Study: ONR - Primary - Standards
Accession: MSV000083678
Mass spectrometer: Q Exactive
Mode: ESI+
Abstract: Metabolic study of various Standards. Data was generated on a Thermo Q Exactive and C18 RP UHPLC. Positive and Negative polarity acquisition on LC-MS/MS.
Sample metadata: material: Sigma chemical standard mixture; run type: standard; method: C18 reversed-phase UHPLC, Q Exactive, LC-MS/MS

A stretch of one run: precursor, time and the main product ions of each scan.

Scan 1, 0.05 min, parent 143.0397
Low abundance	60.9869 / 78.9974 / 102.0131 / 102.9704 / 120.9809
Less abundant	84.9599 / 97.0078
Abundant	120.0238

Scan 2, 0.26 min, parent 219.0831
Low abundance	104.0083 / 159.9984 / 160.0541 / 160.9823 / 201.0250 / 202.0566
Less abundant	62.9822 / 86.9932 / 177.0612 / 202.0198
Abundant	159.0507 / 219.0832

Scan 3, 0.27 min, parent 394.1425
Low abundance	82.9163 / 86.9932 / 201.0246 / 220.0857 / 246.7363
Less abundant	159.0507 / 160.9821
Abundant	202.0199 / 219.0357 / 219.0833 / 220.0307

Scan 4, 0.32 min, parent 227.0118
Low abundance	50.9751 / 53.9834 / 55.9943 / 62.0348 / 132.9581 / 149.9850 / 150.9692 / 187.0385 / 199.0186 / 203.9959 / 217.9569 / 227.0138
Less abundant	68.0499 / 131.9743 / 143.9742 / 176.0004 / 216.9899 / 217.9746
Abundant	157.9902

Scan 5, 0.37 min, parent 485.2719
Low abundance	58.8890 / 59.9763 / 179.8917 / 197.0861 / 237.1101 / 238.0942 / 295.1503 / 386.1861 / 468.9642
Less abundant	195.0988 / 196.0829 / 253.1408 / 327.1416 / 328.1250 / 385.1838
Abundant	485.2722

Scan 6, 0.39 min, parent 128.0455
Low abundance	70.9583 / 72.9375 / 86.9933 / 90.9481 / 100.0246 / 105.0034 / 110.0348 / 113.9639
Less abundant	55.9349 / 88.9685
Abundant	128.0455

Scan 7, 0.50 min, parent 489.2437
Low abundance	258.8248 / 261.0722 / 286.8565 / 313.2713
Less abundant	84.0810
Abundant	184.1698 / 489.2439

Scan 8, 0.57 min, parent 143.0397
Low abundance	60.9581 / 60.9869 / 78.9973 / 102.0131 / 102.9704
Less abundant	84.9599 / 97.0077
Abundant	120.0237

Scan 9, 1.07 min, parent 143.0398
Low abundance	60.9869 / 78.9973 / 102.0132 / 102.9704 / 120.9808
Less abundant	84.9599 / 97.0077
Abundant	120.0238

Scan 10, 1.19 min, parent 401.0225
Low abundance	72.9377 / 90.9483 / 132.0214 / 167.9754 / 175.9801 / 187.9796 / 193.9899 / 209.9858 / 231.9702 / 346.0382 / 363.0435 / 401.0239
Less abundant	132.0446 / 191.9747 / 201.9948 / 205.9906 / 215.9751 / 219.9705 / 220.0056 / 233.9852 / 313.0420 / 332.0561 / 345.0327 / 357.0326
Abundant	331.0531

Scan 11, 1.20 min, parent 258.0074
Low abundance	64.9939 / 74.0967 / 80.0359 / 95.1227 / 125.8895 / 141.0718 / 174.0232 / 192.0341 / 204.0336 / 208.0281 / 218.0167 / 232.0287 / 248.0226
Less abundant	56.9654 / 102.9703 / 258.0074
Abundant	84.9600 / 140.0684

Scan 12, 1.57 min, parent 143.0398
Low abundance	60.9870 / 78.9973 / 102.0131 / 102.9705 / 120.9812
Less abundant	84.9599 / 97.0078
Abundant	120.0238

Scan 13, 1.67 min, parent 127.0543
Low abundance	56.9654 / 82.0139 / 85.9635 / 100.0242 / 102.9702 / 105.0034 / 106.8789 / 120.9815 / 124.0555
Abundant	84.9599 / 127.0544

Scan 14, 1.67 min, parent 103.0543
Low abundance	58.0656 / 78.9973 / 103.0544
Less abundant	56.9654 / 71.9523 / 97.0077
Abundant	84.9599

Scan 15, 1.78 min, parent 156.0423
Low abundance	74.9380 / 91.9484 / 92.9480 / 97.9916 / 108.9585 / 115.0544 / 130.0632 / 132.9765 / 133.9743
Less abundant	56.9654 / 73.9379 / 74.0969 / 90.9479 / 114.9666 / 115.9643 / 131.9745 / 156.0424
Abundant	72.9375 / 113.9639

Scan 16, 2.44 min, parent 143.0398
Low abundance	60.9581 / 60.9869 / 70.0131 / 78.9973 / 79.0182 / 88.0234 / 102.0131 / 102.9704 / 103.0543
Less abundant	84.9599 / 97.0078
Abundant	120.0238

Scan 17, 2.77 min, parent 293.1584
Low abundance	78.0071 / 137.0526 / 188.9451 / 190.1214 / 203.0111 / 271.0720
Less abundant	228.9139
Abundant	233.1262 / 293.1593

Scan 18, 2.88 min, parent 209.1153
Low abundance	52.9477 / 62.9473 / 80.9295 / 85.9632 / 102.9703 / 125.9865 / 126.9899 / 169.0120 / 186.9650
Less abundant	143.9970 / 149.0602 / 209.1151
Abundant	84.9599

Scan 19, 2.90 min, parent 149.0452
Less abundant	62.9132 / 71.9297 / 71.9523 / 73.0474 / 80.8840 / 89.9404 / 90.9034 / 91.0578 / 97.0075 / 99.0035 / 107.9508 / 121.0285 / 122.0198 / 125.9611 / 130.0291
Abundant	130.9664 / 149.0449

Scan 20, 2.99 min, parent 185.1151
Low abundance	60.9582 / 120.9810 / 125.9864 / 162.0078
Less abundant	102.9702 / 143.9976
Abundant	84.9599 / 185.1151

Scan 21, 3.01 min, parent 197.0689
Low abundance	90.9478 / 114.9656 / 132.9762 / 154.9901 / 174.9853
Less abundant	72.9374 / 91.0544 / 115.9641 / 131.9745
Abundant	113.9638

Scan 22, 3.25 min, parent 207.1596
Low abundance	120.9810 / 162.0078 / 184.9700
Less abundant	102.9703 / 125.9864 / 143.9970
Abundant	84.9599

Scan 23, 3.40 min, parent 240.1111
Low abundance	86.0056
Less abundant	181.0477
Abundant	240.1109

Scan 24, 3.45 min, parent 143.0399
Low abundance	60.9582 / 60.9869 / 70.0130 / 78.9974 / 88.0233 / 102.0131 / 143.0395
Less abundant	79.0182 / 84.9599 / 97.0078
Abundant	120.0238

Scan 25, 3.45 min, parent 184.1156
Low abundance	61.0110 / 63.9134 / 64.8927 / 77.0057 / 93.0368 / 101.9502 / 119.9951 / 125.9865 / 127.1521 / 137.9709
Less abundant	79.0213 / 81.0701 / 95.0160 / 101.9845 / 102.9702 / 143.9971 / 161.0995 / 162.0077
Abundant	60.9582 / 84.9599

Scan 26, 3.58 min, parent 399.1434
Low abundance	66.0907 / 286.9455 / 307.3231 / 316.6969
Less abundant	225.0641 / 399.1423
Abundant	197.0687

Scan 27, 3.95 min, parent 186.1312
Less abundant	61.0110 / 66.0894 / 75.0265 / 79.0212 / 93.0370 / 95.0161
Abundant	84.9599 / 88.0217 / 163.1150

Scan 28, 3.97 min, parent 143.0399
Low abundance	56.9654 / 60.9582 / 60.9870 / 70.0130 / 78.9974 / 102.0131
Less abundant	79.0182 / 84.9599 / 88.0233 / 97.0078
Abundant	120.0238

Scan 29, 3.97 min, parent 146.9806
Low abundance	58.9937 / 64.9552 / 93.9841 / 97.0078 / 105.9541 / 119.0858 / 127.8800 / 130.0294 / 142.0260
Less abundant	64.9277 / 122.0192 / 123.0230
Abundant	123.9645 / 124.0151

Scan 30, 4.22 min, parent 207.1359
Low abundance	120.9807 / 207.1362
Less abundant	102.9704 / 125.9865 / 143.9970
Abundant	84.9599

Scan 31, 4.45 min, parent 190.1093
Low abundance	72.0448 / 100.0757 / 120.0529 / 133.0650 / 146.9749 / 169.9906
Less abundant	128.0195
Abundant	119.0494

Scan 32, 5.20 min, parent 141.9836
Low abundance	56.9653 / 58.9612 / 60.0449 / 72.9374 / 74.0968 / 75.1002 / 78.9973 / 90.9478 / 102.0130 / 113.9639
Less abundant	59.9308 / 60.9582 / 70.0130 / 88.0234 / 97.0078 / 118.9675
Abundant	79.0182 / 120.0238

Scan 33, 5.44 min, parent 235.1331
Low abundance	57.0707
Abundant	235.1330

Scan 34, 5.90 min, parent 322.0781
Low abundance	266.9993
Less abundant	281.0512 / 283.0308 / 300.0619
Abundant	299.0617

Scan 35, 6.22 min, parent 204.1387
Low abundance	56.9653 / 72.9374 / 97.9914 / 121.9574 / 139.9822 / 154.9908
Less abundant	131.9745
Abundant	113.9638 / 204.1388

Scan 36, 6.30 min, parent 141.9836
Low abundance	56.9653 / 58.9611 / 59.9307 / 72.9375 / 75.1003 / 97.0078
Less abundant	60.9582 / 70.0130 / 88.0234 / 118.9676 / 120.0239
Abundant	79.0182

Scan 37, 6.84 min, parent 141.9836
Low abundance	56.9654 / 59.9307 / 60.9582 / 75.1002 / 120.0238
Less abundant	70.0130 / 88.0234 / 118.9676
Abundant	79.0182

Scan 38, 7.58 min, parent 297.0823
Less abundant	68.0383 / 69.1020 / 91.0578 / 128.9548 / 148.9503 / 172.8954 / 193.8732 / 250.9398
Abundant	232.9266 / 283.0300

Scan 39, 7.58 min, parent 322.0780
Low abundance	59.9808 / 166.9788 / 267.0003
Less abundant	281.0516 / 283.0308 / 300.0620
Abundant	299.0615

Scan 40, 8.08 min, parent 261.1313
Low abundance	50.2290 / 54.4313 / 55.2486 / 77.1344 / 243.3146
Abundant	261.1312

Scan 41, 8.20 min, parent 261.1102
Less abundant	62.9442 / 119.9073
Abundant	261.1082

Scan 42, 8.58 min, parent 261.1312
Low abundance	58.0657 / 63.0042 / 92.8736 / 125.9623 / 240.2880
Abundant	261.1311

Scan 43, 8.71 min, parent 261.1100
Less abundant	68.9133 / 100.0017 / 245.7717
Abundant	261.1090

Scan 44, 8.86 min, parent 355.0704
Low abundance	62.9901 / 75.0262 / 77.0058 / 95.1261 / 99.0628 / 104.9227 / 111.0217 / 147.0836 / 254.9225 / 276.8731 / 286.0100 / 303.0207 / 308.9004 / 313.2878 / 317.0992 / 331.3040
Less abundant	61.0110 / 73.0471 / 79.0212 / 93.0366 / 95.0159 / 117.0731 / 131.0888 / 218.8682 / 268.9786 / 285.0096
Abundant	91.0575 / 355.0700

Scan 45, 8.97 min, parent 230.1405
Low abundance	58.0657 / 172.0873
Less abundant	148.0872
Abundant	230.1428

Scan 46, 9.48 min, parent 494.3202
Low abundance	216.8159 / 332.0089 / 366.1708 / 406.6991 / 461.1897
Less abundant	57.0704 / 421.2290
Abundant	253.0424 / 309.1048 / 365.1688

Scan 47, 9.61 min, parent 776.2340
Low abundance	227.0231 / 239.0959 / 268.9791 / 283.0302 / 286.0103 / 297.0820 / 300.0633 / 341.0180 / 356.0721 / 360.0293 / 372.1031 / 373.0802 / 415.0350
Less abundant	149.0450 / 167.0557 / 223.0639 / 225.0433 / 281.0518 / 359.0294 / 371.1011 / 429.0900
Abundant	73.0472 / 91.0575 / 285.0099 / 299.0617 / 355.0708

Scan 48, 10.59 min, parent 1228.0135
Low abundance	56.9600 / 65.8941 / 83.0243 / 228.7383 / 248.0368 / 283.2846 / 355.7088 / 415.0688 / 478.5279
Less abundant	281.2950 / 299.3065 / 309.3275 / 327.3378 / 565.5692
Abundant	282.2791 / 310.3101

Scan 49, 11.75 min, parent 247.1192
Low abundance	59.0610 / 160.0872 / 162.1028 / 165.0779 / 175.1241 / 177.9639 / 187.1227 / 202.1343 / 230.1058
Less abundant	119.0606 / 124.0873 / 136.0620 / 136.0875 / 163.0982 / 164.0813 / 165.0656 / 187.0990 / 188.1184 / 189.1017 / 204.1496 / 206.0912 / 206.1293 / 229.1086
Abundant	188.0813 / 189.0777 / 201.1142 / 205.1078 / 247.1170
